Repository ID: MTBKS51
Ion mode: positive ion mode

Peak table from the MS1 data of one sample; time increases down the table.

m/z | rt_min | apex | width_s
102.013 | 0.14 | 4.3e1 | 27
186.960 | 0.28 | 3.9e1 | 11
186.960 | 0.57 | 4.1e1 | 10
102.014 | 0.57 | 3.9e1 | 7
143.963 | 0.64 | 4.1e1 | 4
118.943 | 0.65 | 3.7e1 | 5
117.937 | 0.65 | 3.5e1 | 9
112.114 | 0.67 | 4.8e1 | 4
129.141 | 0.70 | 4.2e1 | 5
222.909 | 0.71 | 7.5e1 | 3
123.044 | 0.71 | 7.3e1 | 3
100.026 | 0.71 | 7.1e1 | 3
105.966 | 0.71 | 6.0e1 | 5
105.004 | 0.71 | 5.7e1 | 4
130.019 | 0.71 | 3.8e1 | 3
269.948 | 0.71 | 3.8e1 | 3
107.962 | 0.71 | 3.7e1 | 3
525.897 | 0.71 | 3.7e1 | 3
427.893 | 0.71 | 3.6e1 | 3
114.989 | 0.72 | 1.6e2 | 4
263.933 | 0.72 | 1.4e2 | 4
151.037 | 0.72 | 1.4e2 | 4
225.987 | 0.72 | 1.2e2 | 4
224.991 | 0.72 | 1.2e2 | 4
202.974 | 0.72 | 1.1e2 | 2
268.945 | 0.72 | 9.1e1 | 4
640.868 | 0.72 | 8.4e1 | 3
240.915 | 0.72 | 8.1e1 | 4
201.976 | 0.72 | 7.7e1 | 3
224.908 | 0.72 | 7.2e1 | 4
312.910 | 0.72 | 6.5e1 | 4
267.929 | 0.72 | 6.5e1 | 3
183.966 | 0.72 | 6.5e1 | 4
184.965 | 0.72 | 6.5e1 | 3
214.915 | 0.72 | 6.1e1 | 4
153.951 | 0.72 | 5.7e1 | 4
639.873 | 0.72 | 5.5e1 | 3
398.899 | 0.72 | 5.4e1 | 4
129.026 | 0.72 | 4.5e1 | 4
413.875 | 0.72 | 4.4e1 | 3
149.956 | 0.73 | 1.2e2 | 4
125.988 | 0.73 | 1.1e2 | 4
265.931 | 0.73 | 7.9e1 | 4
151.952 | 0.73 | 6.9e1 | 4
133.000 | 0.74 | 4.9e1 | 4
209.011 | 0.77 | 1.4e2 | 2
442.789 | 0.77 | 1.0e2 | 2
1091.418 | 0.78 | 9.2e1 | 2
294.846 | 0.79 | 1.5e2 | 3
291.852 | 0.79 | 1.5e2 | 3
616.660 | 0.79 | 1.1e2 | 3
714.629 | 0.79 | 6.6e1 | 2
784.573 | 0.79 | 1.3e2 | 3
207.895 | 0.79 | 9.0e1 | 3
963.484 | 0.79 | 7.4e1 | 2
702.615 | 0.80 | 1.3e2 | 3
1112.425 | 0.80 | 8.4e1 | 3
158.096 | 0.83 | 7.5e1 | 2
310.825 | 0.84 | 1.5e2 | 3
240.867 | 0.84 | 1.2e2 | 3
139.917 | 0.84 | 1.2e2 | 2
184.076 | 0.84 | 9.8e1 | 3
446.751 | 0.84 | 8.9e1 | 2
376.793 | 0.84 | 7.4e1 | 2
134.047 | 0.84 | 5.0e1 | 5
176.895 | 0.84 | 4.9e1 | 3
104.358 | 0.85 | 1.0e2 | 2
320.961 | 0.85 | 5.6e1 | 3
104.404 | 0.85 | 5.6e1 | 2
105.113 | 0.85 | 1.2e2 | 4
149.069 | 0.85 | 4.5e1 | 4
120.068 | 0.85 | 4.2e1 | 4
102.055 | 0.86 | 9.2e1 | 4
127.039 | 0.87 | 9.1e1 | 4
221.029 | 0.87 | 3.5e1 | 3
564.202 | 0.89 | 1.1e2 | 3
255.108 | 0.89 | 4.2e1 | 2
405.003 | 0.89 | 3.6e1 | 7
232.993 | 0.92 | 4.9e1 | 4
203.151 | 0.92 | 4.4e1 | 3
741.060 | 0.93 | 1.6e2 | 2
299.097 | 0.93 | 1.5e2 | 2
261.037 | 0.93 | 1.4e2 | 5
145.051 | 0.93 | 1.3e2 | 3
124.041 | 0.93 | 1.2e2 | 2
279.048 | 0.93 | 1.1e2 | 2
263.088 | 0.93 | 1.0e2 | 6
343.120 | 0.93 | 9.7e1 | 4
784.211 | 0.93 | 7.6e1 | 3
289.090 | 0.93 | 6.5e1 | 4
1100.194 | 0.93 | 6.4e1 | 2
801.055 | 0.93 | 6.3e1 | 3
885.224 | 0.93 | 4.2e1 | 3
256.081 | 0.94 | 1.4e2 | 2
448.155 | 0.94 | 1.2e2 | 5
441.091 | 0.94 | 1.1e2 | 4
758.105 | 0.94 | 9.0e1 | 3
163.063 | 0.94 | 8.6e1 | 3
476.151 | 0.94 | 8.5e1 | 4
552.150 | 0.94 | 8.4e1 | 3
463.987 | 0.94 | 7.4e1 | 3
598.137 | 0.94 | 7.4e1 | 4
475.165 | 0.94 | 7.0e1 | 4
773.074 | 0.94 | 5.8e1 | 3
1116.179 | 0.94 | 5.6e1 | 3
115.041 | 0.94 | 5.4e1 | 6
189.041 | 0.94 | 5.4e1 | 12
806.097 | 0.94 | 5.4e1 | 2
739.146 | 0.94 | 4.7e1 | 5
416.001 | 0.94 | 4.4e1 | 3
683.121 | 0.94 | 3.9e1 | 3
129.019 | 0.94 | 3.8e1 | 13
820.054 | 0.95 | 1.2e2 | 2
365.101 | 0.95 | 8.2e1 | 5
303.031 | 0.95 | 7.8e1 | 5
842.053 | 0.95 | 7.2e1 | 4
846.966 | 0.95 | 6.5e1 | 4
360.146 | 0.95 | 6.5e1 | 4
744.077 | 0.95 | 5.9e1 | 5
779.048 | 0.95 | 4.7e1 | 4
157.016 | 0.95 | 4.6e1 | 11
562.066 | 0.95 | 4.3e1 | 8
837.107 | 0.95 | 4.1e1 | 7
499.943 | 0.96 | 1.2e2 | 5
798.056 | 0.96 | 6.8e1 | 4
501.936 | 0.96 | 5.2e1 | 5
563.056 | 0.96 | 4.5e1 | 2
219.027 | 0.96 | 3.8e1 | 4
868.957 | 0.96 | 3.6e1 | 3
265.016 | 0.96 | 5.6e1 | 3
859.082 | 0.97 | 4.5e1 | 3
118.087 | 0.98 | 1.4e2 | 4
277.029 | 0.98 | 1.3e2 | 5
516.999 | 0.98 | 8.4e1 | 4
460.193 | 0.98 | 8.2e1 | 2
495.004 | 1.01 | 8.0e1 | 8
230.990 | 1.01 | 5.8e1 | 7
280.086 | 1.05 | 6.9e1 | 4
298.094 | 1.06 | 7.3e1 | 8
430.956 | 1.06 | 5.7e1 | 5
637.992 | 1.06 | 4.0e1 | 4
318.041 | 1.07 | 1.1e2 | 3
431.968 | 1.07 | 9.1e1 | 7
148.060 | 1.07 | 3.7e1 | 8
277.028 | 1.12 | 7.0e1 | 6
543.119 | 1.15 | 5.4e1 | 8
346.040 | 1.15 | 4.5e1 | 8
310.086 | 1.17 | 1.2e2 | 7
340.078 | 1.17 | 5.6e1 | 9
233.057 | 1.17 | 5.5e1 | 6
158.967 | 1.17 | 3.9e1 | 4
310.090 | 1.18 | 1.2e2 | 8
179.052 | 1.18 | 1.1e2 | 6
177.040 | 1.21 | 8.7e1 | 4
141.020 | 1.21 | 5.7e1 | 7
157.016 | 1.21 | 4.6e1 | 6
124.041 | 1.23 | 8.1e1 | 5
129.021 | 1.23 | 4.3e1 | 9
256.081 | 1.23 | 7.6e1 | 4
731.109 | 1.28 | 1.0e2 | 2
345.080 | 1.28 | 4.9e1 | 3
461.986 | 1.29 | 7.7e1 | 2
767.095 | 1.29 | 6.5e1 | 2
900.962 | 1.29 | 4.7e1 | 2
183.039 | 1.29 | 4.7e1 | 3
733.107 | 1.29 | 3.7e1 | 3
447.991 | 1.29 | 3.5e1 | 4
116.071 | 1.29 | 4.3e1 | 13
115.039 | 1.30 | 4.8e1 | 6
162.078 | 1.30 | 4.6e1 | 3
189.040 | 1.30 | 3.9e1 | 6
277.030 | 1.31 | 1.5e2 | 16
130.087 | 1.31 | 1.1e2 | 3
302.133 | 1.31 | 7.0e1 | 2
115.041 | 1.31 | 3.8e1 | 7
261.050 | 1.32 | 4.0e1 | 5
124.039 | 1.33 | 1.4e2 | 3
205.031 | 1.33 | 4.5e1 | 3
233.982 | 1.34 | 3.9e1 | 3
128.953 | 1.35 | 4.7e1 | 14
251.066 | 1.35 | 4.5e1 | 5
169.037 | 1.36 | 4.5e1 | 5
158.002 | 1.40 | 4.1e1 | 9
332.130 | 1.40 | 3.8e1 | 6
150.059 | 1.42 | 1.5e2 | 6
133.033 | 1.43 | 8.7e1 | 6
482.100 | 1.43 | 8.1e1 | 4
362.005 | 1.43 | 5.4e1 | 5
346.044 | 1.44 | 6.1e1 | 8
251.070 | 1.45 | 1.4e2 | 8
361.003 | 1.45 | 5.2e1 | 7
291.064 | 1.45 | 5.0e1 | 6
668.064 | 1.45 | 4.6e1 | 6
233.058 | 1.46 | 1.5e2 | 8
308.515 | 1.46 | 1.4e2 | 4
162.023 | 1.46 | 1.2e2 | 7
340.081 | 1.46 | 1.2e2 | 7
308.593 | 1.46 | 8.7e1 | 4
664.106 | 1.48 | 1.5e2 | 4
332.136 | 1.48 | 3.8e1 | 5
